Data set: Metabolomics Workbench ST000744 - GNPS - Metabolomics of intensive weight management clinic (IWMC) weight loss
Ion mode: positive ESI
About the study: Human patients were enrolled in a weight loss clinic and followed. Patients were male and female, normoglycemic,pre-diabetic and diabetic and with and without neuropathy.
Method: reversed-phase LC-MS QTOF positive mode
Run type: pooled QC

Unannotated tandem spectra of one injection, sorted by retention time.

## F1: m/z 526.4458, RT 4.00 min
{"ms2": {"88.112": 31.7, "327.199": 7.5, "327.210": 2.0, "405.952": 2.2, "413.255": 7.8, "415.041": 4.5, "491.106": 3.7, "491.364": 2.4, "491.459": 10.4, "509.396": 1.9, "509.448": 2.5, "526.448": 100.0}}

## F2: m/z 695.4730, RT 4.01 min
{"ms2": {"219.174": 74.9, "242.108": 12.8, "580.536": 100.0, "622.388": 9.3, "635.369": 5.1, "678.453": 45.8, "695.467": 78.9}}

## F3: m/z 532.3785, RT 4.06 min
{"ms2": {"119.085": 17.5, "120.089": 5.3, "142.134": 4.5, "171.101": 5.7, "185.116": 5.1, "259.153": 23.8, "281.050": 4.9, "281.186": 4.2, "313.274": 45.0, "325.314": 12.4, "333.320": 4.6, "370.331": 10.4, "472.306": 5.4, "473.267": 10.0, "497.386": 100.0, "514.428": 4.7, "515.331": 5.2, "515.386": 25.1}}

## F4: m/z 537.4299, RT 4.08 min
{"ms2": {"59.062": 12.2, "151.079": 0.8, "335.187": 1.7, "356.079": 1.8, "385.298": 1.3, "413.262": 0.8, "419.375": 0.8, "477.321": 2.1, "477.342": 2.9, "479.390": 0.8, "501.471": 0.6, "537.427": 100.0}}

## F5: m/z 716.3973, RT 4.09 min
{"ms2": {"119.085": 10.0, "149.023": 3.8, "285.163": 6.3, "326.348": 8.4, "391.284": 12.6, "431.230": 10.7, "479.183": 3.5, "539.290": 5.7, "563.288": 10.4, "565.301": 36.2, "699.378": 78.7, "716.401": 100.0}}

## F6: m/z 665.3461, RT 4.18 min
{"ms2": {"119.085": 11.6, "133.065": 10.2, "235.149": 2.9, "237.165": 22.8, "259.104": 1.4, "261.118": 1.4, "279.125": 7.7, "307.114": 2.7, "307.137": 1.5, "369.232": 1.3, "411.182": 10.7, "413.193": 2.2, "429.191": 10.0, "441.194": 4.7, "531.283": 4.3, "545.255": 5.7, "603.450": 2.8, "605.348": 2.3, "605.410": 3.8, "627.443": 1.9, "647.464": 1.7, "665.347": 100.0}}

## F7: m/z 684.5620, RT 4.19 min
{"ms2": {"89.062": 0.7, "133.085": 1.4, "177.112": 1.0, "219.174": 1.0, "341.341": 1.5, "385.370": 0.9, "415.260": 2.0, "602.409": 0.9, "621.464": 0.6, "626.408": 0.9, "643.282": 2.0, "667.341": 1.0, "667.361": 1.9, "667.534": 15.0, "682.380": 0.7, "684.561": 100.0}}

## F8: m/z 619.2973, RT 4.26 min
{"ms2": {"117.010": 1.5, "339.251": 0.5, "361.156": 1.4, "417.221": 0.7, "507.169": 0.7, "533.222": 1.6, "563.239": 2.2, "589.287": 12.1, "617.380": 1.0, "619.294": 100.0}}

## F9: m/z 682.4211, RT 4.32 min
{"ms2": {"88.113": 7.8, "119.084": 13.1, "133.066": 13.6, "237.162": 12.3, "279.127": 8.7, "307.116": 6.3, "369.347": 4.1, "411.177": 9.8, "411.197": 5.2, "429.189": 6.7, "441.198": 9.3, "531.279": 35.8, "545.249": 13.4, "545.283": 7.5, "622.422": 8.3, "641.266": 19.8, "665.352": 100.0, "682.429": 74.1}}

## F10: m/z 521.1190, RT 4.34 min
{"ms2": {"59.062": 6.4, "102.127": 5.5, "130.157": 4.9, "131.077": 6.1, "184.075": 8.7, "207.033": 44.9, "223.061": 77.2, "225.050": 7.3, "265.022": 5.9, "281.050": 100.0, "297.084": 12.1, "299.062": 22.1, "369.300": 4.7, "461.418": 9.2, "503.112": 11.3, "503.348": 6.1, "504.246": 5.5, "504.321": 10.9}}

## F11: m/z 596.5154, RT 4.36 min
{"ms2": {"133.087": 2.5, "263.236": 3.4, "327.207": 2.6, "515.483": 8.1, "525.465": 6.0, "533.490": 3.0, "543.479": 27.7, "561.488": 45.6, "579.392": 4.9, "579.496": 62.6, "596.512": 100.0}}

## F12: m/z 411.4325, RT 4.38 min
{"ms2": {"88.113": 100.0, "149.028": 8.8, "151.031": 5.0, "301.136": 7.1, "324.328": 34.8, "394.284": 4.1, "411.435": 81.0}}

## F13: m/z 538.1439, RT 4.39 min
{"ms2": {"207.032": 38.4, "223.062": 86.5, "225.039": 4.7, "281.051": 100.0, "297.084": 19.2, "299.063": 17.7, "415.038": 6.8, "431.060": 9.5, "503.105": 9.8, "521.115": 42.9, "538.146": 71.1}}

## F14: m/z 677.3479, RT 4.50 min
{"ms2": {"59.062": 5.0, "184.075": 11.1, "185.074": 2.6, "338.333": 3.4, "339.344": 8.5, "340.350": 4.8, "579.535": 11.8, "617.182": 61.9, "617.451": 6.8, "660.383": 2.6, "677.349": 100.0}}

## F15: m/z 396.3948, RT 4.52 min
{"ms2": {"59.062": 100.0, "379.350": 10.8, "396.393": 82.5}}

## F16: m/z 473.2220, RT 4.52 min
{"ms2": {"147.020": 12.8, "165.031": 5.0, "229.002": 5.1, "305.034": 5.8, "361.097": 12.7, "417.160": 100.0, "473.223": 47.9}}

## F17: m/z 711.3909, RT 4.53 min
{"ms2": {"59.064": 64.9, "88.114": 67.8, "433.247": 21.5, "475.273": 78.7, "538.026": 23.9, "651.365": 52.7, "652.401": 13.2, "652.430": 52.7, "653.344": 92.3, "655.140": 13.2, "667.438": 100.0, "676.565": 13.4, "694.558": 40.8}}

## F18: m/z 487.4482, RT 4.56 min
{"ms2": {"59.063": 100.0, "97.075": 18.5, "209.087": 5.5, "367.272": 18.3, "388.342": 7.5, "427.259": 76.8, "431.141": 15.8, "445.364": 20.1, "445.393": 16.1, "469.342": 37.1, "469.358": 39.8}}

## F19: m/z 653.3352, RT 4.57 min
{"ms2": {"245.096": 3.9, "391.102": 4.9, "413.257": 5.1, "430.089": 6.9, "439.129": 5.2, "447.160": 11.4, "495.301": 3.7, "509.190": 7.5, "526.469": 3.8, "612.398": 4.1, "612.436": 10.3, "622.318": 23.8, "636.410": 16.7, "653.339": 100.0}}

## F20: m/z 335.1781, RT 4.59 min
{"ms2": {"57.070": 3.9, "149.020": 12.0, "155.088": 2.5, "159.075": 3.2, "175.026": 2.0, "193.039": 8.8, "198.136": 2.9, "215.139": 6.3, "223.042": 1.5, "223.054": 8.7, "243.172": 14.5, "256.976": 4.1, "265.135": 2.5, "269.190": 2.5, "271.204": 17.3, "274.956": 1.7, "279.117": 20.4, "281.124": 4.3, "283.142": 6.4, "317.210": 7.2, "318.223": 3.6, "335.178": 100.0}}

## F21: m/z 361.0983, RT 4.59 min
{"ms2": {"57.073": 2.0, "91.053": 2.9, "117.007": 3.9, "147.015": 3.6, "159.079": 9.1, "163.081": 7.7, "164.077": 8.3, "165.037": 5.0, "205.045": 7.5, "215.137": 6.6, "223.050": 9.3, "231.018": 2.7, "240.992": 7.9, "249.054": 3.8, "279.110": 6.0, "279.122": 3.0, "301.043": 5.2, "301.140": 25.1, "302.150": 3.1, "305.031": 13.5, "305.046": 4.2, "361.099": 100.0}}

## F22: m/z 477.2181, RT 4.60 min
{"ms2": {"215.143": 8.5, "223.052": 11.5, "271.205": 16.5, "279.115": 23.8, "305.035": 12.6, "335.178": 49.8, "361.098": 33.6, "417.161": 100.0, "477.220": 8.1}}

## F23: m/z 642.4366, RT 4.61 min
{"ms2": {"119.084": 16.1, "239.236": 5.7, "385.295": 14.7, "487.344": 8.0, "491.343": 5.3, "505.357": 30.3, "512.197": 5.2, "513.200": 6.6, "568.263": 5.9, "569.262": 5.7, "625.323": 65.8, "625.412": 100.0, "642.442": 71.9}}

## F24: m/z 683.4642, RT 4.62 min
{"ms2": {"510.192": 7.7, "511.189": 11.9, "566.252": 4.9, "567.253": 12.9, "622.318": 16.6, "623.321": 100.0, "643.297": 4.8, "683.470": 37.3}}

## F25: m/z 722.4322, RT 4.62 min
{"ms2": {"102.127": 24.6, "509.186": 2.0, "621.313": 36.0, "722.432": 100.0}}

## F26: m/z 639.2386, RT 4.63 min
{"ms2": {"223.052": 4.7, "272.209": 4.6, "279.114": 5.6, "280.118": 4.5, "335.177": 6.6, "336.181": 7.9, "453.124": 6.4, "454.128": 9.1, "509.186": 16.1, "510.189": 26.6, "565.249": 8.4, "566.252": 32.8, "621.313": 6.8, "622.314": 100.0}}

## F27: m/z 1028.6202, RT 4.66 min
{"ms2": {"509.188": 4.1, "565.252": 7.2, "621.312": 100.0, "638.339": 47.8, "1028.611": 30.0}}

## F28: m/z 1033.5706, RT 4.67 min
{"ms2": {"413.265": 36.8, "643.292": 73.6, "1033.575": 100.0}}

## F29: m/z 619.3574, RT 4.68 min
{"ms2": {"565.244": 100.0}}

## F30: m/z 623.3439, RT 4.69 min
{"ms2": {"223.051": 13.7, "224.054": 11.6, "225.057": 4.6, "271.204": 6.9, "272.208": 9.0, "273.213": 6.1, "279.114": 10.3, "280.117": 13.1, "281.121": 7.7, "335.176": 6.5, "336.180": 13.4, "337.183": 12.3, "434.157": 4.9, "435.160": 5.6, "453.124": 5.2, "454.126": 19.4, "455.129": 24.5, "509.183": 9.0, "510.189": 47.4, "511.193": 100.0, "566.250": 21.4, "567.255": 84.5}}
